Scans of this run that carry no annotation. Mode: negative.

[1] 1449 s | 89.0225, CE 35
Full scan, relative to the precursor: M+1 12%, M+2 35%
89.0225:100 73.0096:7 59.0121:3

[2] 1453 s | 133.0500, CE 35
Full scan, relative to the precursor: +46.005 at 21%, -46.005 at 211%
133.0499:100 115.0017:11 68.9942:8 91.0204:8

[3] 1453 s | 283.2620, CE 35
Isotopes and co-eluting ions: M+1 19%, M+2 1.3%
283.2619:100 166.0528:1 85.0227:1 229.9782:1 156.9455:1 121.0720:1

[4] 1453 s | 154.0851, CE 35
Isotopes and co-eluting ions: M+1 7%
154.0852:100 135.3082:7 61.3958:5 55.0088:5 78.4854:5 58.3778:5 55.2279:4 51.2285:4

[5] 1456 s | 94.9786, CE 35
76.9681:100 94.9786:62

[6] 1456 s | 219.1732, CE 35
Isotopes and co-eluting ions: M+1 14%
219.1733:100 219.2594:1 219.1142:1 219.0752:1

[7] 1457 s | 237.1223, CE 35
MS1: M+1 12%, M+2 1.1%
237.1224:100 166.0521:21 193.1325:16 150.1268:2 191.1176:1 173.1121:1 64.0197:1

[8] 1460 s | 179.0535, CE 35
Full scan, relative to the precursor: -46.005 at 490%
83.0484:100 87.0071:96 74.9798:72 55.9699:64

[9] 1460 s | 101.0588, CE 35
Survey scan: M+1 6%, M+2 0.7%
101.0587:100 56.9941:64 60.9914:37

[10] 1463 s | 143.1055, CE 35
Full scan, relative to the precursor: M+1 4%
143.1055:100 99.0429:9 78.9981:6

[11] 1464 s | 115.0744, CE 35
71.0120:100 115.0745:88 71.0484:17 68.9941:11 59.0121:5 97.9065:4 57.0722:4

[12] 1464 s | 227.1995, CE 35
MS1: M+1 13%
227.1997:100 73.0277:5 86.8771:4

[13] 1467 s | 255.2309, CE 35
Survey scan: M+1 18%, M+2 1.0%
255.2307:100 166.0516:1 123.9721:1 156.1761:1 62.9000:1

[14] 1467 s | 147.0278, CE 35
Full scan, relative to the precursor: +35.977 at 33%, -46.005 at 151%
147.0266:100 115.9568:70 120.6011:67 65.3074:66 71.5889:62

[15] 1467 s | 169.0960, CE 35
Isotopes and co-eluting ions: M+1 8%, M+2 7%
169.0960:100 71.0121:12 125.0950:6 85.0461:2 72.0379:2

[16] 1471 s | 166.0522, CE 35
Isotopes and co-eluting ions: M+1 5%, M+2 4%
166.0520:100 79.9554:38 68.9939:5 80.9633:3

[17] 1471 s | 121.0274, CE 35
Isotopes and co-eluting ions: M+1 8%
121.0274:100 94.9912:30 93.0328:14 79.9556:7 90.9097:7 57.0007:6

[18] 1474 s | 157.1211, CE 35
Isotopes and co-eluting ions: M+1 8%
157.1212:100 113.0587:10

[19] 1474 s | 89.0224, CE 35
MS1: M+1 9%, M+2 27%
89.0224:100 73.0096:5 79.9413:3 76.0051:2

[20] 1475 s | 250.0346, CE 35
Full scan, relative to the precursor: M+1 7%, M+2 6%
166.0520:100

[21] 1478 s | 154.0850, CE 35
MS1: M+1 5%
154.0851:100 127.0240:8 127.0748:7 118.0725:5 108.9444:5 82.0275:5 110.0577:5 93.9307:5

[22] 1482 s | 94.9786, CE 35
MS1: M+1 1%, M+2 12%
76.9681:100 94.9786:73

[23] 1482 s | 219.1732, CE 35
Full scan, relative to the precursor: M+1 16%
219.1734:100 219.0872:1 219.1379:1 219.1140:1 219.2498:1 219.2195:1

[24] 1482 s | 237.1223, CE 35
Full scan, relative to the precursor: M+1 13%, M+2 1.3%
237.1223:100 166.0521:21 193.1324:14 150.1265:1

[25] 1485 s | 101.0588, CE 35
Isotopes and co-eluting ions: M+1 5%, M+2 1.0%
101.0587:100 56.9941:60 60.9913:34 73.0275:3

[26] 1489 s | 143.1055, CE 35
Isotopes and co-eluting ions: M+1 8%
143.1055:100 99.0431:14 67.9846:3 80.9943:2

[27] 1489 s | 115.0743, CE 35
71.0120:100 115.0743:82 71.0485:25 68.9940:10 74.0228:4

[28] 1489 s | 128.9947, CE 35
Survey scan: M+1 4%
128.9947:100 58.9921:81 68.9939:69 85.0276:12

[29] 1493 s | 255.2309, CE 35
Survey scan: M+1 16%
255.2307:100 166.0530:1 176.1729:1 92.0249:1

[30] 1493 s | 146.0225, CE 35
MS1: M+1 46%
87.0064:100 90.8952:84 94.0206:77 73.0992:75 65.9174:67

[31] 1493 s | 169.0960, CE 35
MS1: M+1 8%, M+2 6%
169.0960:100 71.0119:8 125.0951:6 142.1216:3 140.0683:3 131.1449:2 66.0331:2 70.0006:2

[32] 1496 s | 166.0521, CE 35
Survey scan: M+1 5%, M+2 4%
166.0521:100 79.9554:35 68.9939:5 80.9633:3

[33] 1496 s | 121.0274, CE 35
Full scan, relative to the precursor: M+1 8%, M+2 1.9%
121.0275:100 93.0327:15 94.9912:13 79.9554:8

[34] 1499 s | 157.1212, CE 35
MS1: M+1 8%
157.1213:100 113.0589:9 90.9693:2 90.0710:2 129.0535:2 99.9088:1 58.9482:1

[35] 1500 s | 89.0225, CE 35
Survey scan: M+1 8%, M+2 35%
89.0225:100 73.0097:4 59.0118:3 65.0742:2

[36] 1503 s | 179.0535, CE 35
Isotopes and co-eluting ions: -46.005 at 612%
179.0540:100 87.0068:83 143.0250:69 115.0651:68

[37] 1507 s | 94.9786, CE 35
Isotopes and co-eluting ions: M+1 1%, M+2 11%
76.9681:100 94.9786:76

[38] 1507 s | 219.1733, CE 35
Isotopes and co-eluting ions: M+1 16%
219.1733:100 219.2078:1 219.0850:1 219.1132:1 219.2507:1 219.1300:1

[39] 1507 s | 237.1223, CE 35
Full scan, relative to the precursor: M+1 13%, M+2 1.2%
237.1224:100 166.0520:20 193.1328:12 137.0695:1 150.1272:1

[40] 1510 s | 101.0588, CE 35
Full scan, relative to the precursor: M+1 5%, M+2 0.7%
101.0587:100 56.9941:65 60.9914:37 99.0408:3

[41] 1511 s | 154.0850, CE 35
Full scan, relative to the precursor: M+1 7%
154.0853:100 85.0024:8 110.0589:6 127.0732:6

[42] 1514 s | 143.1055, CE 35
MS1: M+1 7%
143.1055:100 99.0430:12 99.0798:5 78.9982:4

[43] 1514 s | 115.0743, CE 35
71.0120:100 115.0743:78 71.0484:21 68.9937:10 79.0368:5

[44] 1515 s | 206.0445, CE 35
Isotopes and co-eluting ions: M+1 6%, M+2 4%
166.0522:100 79.9555:7

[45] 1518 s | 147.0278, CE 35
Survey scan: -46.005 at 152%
147.0268:100 53.1200:48 56.9493:44 52.2736:41

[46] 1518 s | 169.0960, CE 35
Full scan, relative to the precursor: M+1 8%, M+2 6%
169.0960:100 71.0121:10 125.0951:4 66.0329:2 140.0689:2

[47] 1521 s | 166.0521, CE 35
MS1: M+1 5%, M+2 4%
166.0521:100 79.9554:37 68.9939:6 80.9632:3

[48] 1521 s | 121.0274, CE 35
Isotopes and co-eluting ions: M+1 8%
121.0275:100 94.9912:18 93.0323:7 79.9556:7

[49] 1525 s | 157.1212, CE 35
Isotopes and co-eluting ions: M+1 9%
157.1213:100 113.0589:8 52.0631:2

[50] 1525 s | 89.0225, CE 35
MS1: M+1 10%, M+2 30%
89.0225:100 73.0093:4 71.0120:4 59.0121:3 52.9234:3 56.9889:2

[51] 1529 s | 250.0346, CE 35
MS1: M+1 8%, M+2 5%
166.0521:100

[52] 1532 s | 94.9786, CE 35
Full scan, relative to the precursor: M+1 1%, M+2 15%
76.9681:100 94.9786:80

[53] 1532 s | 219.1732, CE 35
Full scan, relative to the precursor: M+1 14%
219.1734:100 219.1382:2 219.2539:1 219.0808:1 219.2190:1 219.1152:1

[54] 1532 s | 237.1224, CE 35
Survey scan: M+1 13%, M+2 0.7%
237.1225:100 166.0522:32 193.1326:15

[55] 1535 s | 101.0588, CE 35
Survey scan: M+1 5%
101.0587:100 56.9941:71 60.9913:42 99.0408:4 73.0278:3

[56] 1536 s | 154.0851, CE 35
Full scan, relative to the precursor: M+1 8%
154.0853:100 127.0245:15 110.0595:7 88.9251:6

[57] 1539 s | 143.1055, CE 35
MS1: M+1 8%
143.1056:100 99.0432:15 78.9981:7 99.0798:4 137.1154:3 87.9039:3 79.0238:3

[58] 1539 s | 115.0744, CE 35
71.0120:100 115.0745:69 68.9939:13 71.0484:9 72.0155:7

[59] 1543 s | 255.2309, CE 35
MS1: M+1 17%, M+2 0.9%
255.2308:100 166.0508:1 233.3517:1 79.0899:1

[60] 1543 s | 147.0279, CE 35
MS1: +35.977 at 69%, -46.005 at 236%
147.0264:100 87.0069:77 59.9006:73 91.9353:61

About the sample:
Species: Mus musculus
Instrument: Thermo Q Exactive Orbitrap
This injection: time: embryonic day 12; genotype: wild type dam; treatment: 13C-glucose infusion of dam for 3 hours; material: fetal brain; health: normal pregnancy (euglycemic)
Dataset: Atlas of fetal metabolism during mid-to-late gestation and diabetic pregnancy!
